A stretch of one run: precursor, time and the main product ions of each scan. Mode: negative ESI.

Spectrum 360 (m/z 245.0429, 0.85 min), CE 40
    72.9925 <56>
    88.9879 <45>
    89.0240 <45>
    96.9894 <41>
    97.0039 <80>
    157.0367 <100>

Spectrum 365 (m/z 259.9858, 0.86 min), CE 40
    78.9183 <7>
    88.9879 <9>
    96.9600 <31>
    114.9735 <8>
    169.9914 <100>
    188.0022 <9>
    211.1239 <7>
    213.9807 <8>
    214.2034 <8>
    231.9919 <16>

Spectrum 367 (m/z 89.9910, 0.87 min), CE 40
    59.0132 <2>
    60.9924 <100>
    61.9958 <5>
    89.9912 <6>

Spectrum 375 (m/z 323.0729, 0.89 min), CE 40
    60.9924 <22>
    88.9323 <1>
    88.9876 <100>
    103.9202 <12>
    104.9280 <6>
    106.9439 <4>
    152.9182 <1>
    160.9181 <12>
    214.0703 <1>
    232.9030 <2>

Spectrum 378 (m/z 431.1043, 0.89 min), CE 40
    60.9924 <14>
    88.9876 <100>
    95.7762 <2>
    104.2365 <1>
    104.2794 <1>
    227.1125 <2>
    261.5215 <2>

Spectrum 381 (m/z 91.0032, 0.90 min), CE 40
    60.9924 <98>
    61.9960 <38>
    62.9968 <100>
    72.9928 <27>

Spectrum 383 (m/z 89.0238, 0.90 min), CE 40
    59.0131 <1>
    60.9924 <100>

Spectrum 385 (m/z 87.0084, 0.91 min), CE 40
    59.0133 <5>
    72.9926 <5>
    87.0085 <100>

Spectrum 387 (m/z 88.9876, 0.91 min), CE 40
    60.9924 <100>
    88.9876 <65>

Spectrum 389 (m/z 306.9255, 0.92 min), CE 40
    90.9711 <31>
    106.9660 <1>
    144.9457 <100>
    216.9305 <13>

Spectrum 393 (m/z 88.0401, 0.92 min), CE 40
    58.4229 <2>
    60.9924 <100>
    81.8087 <3>
    88.0402 <6>

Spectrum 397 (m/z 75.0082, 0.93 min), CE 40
    72.9925 <4>
    75.0083 <100>

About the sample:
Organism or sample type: Canis lupus familiaris
Instrument: Thermo Q Exactive Orbitrap
Run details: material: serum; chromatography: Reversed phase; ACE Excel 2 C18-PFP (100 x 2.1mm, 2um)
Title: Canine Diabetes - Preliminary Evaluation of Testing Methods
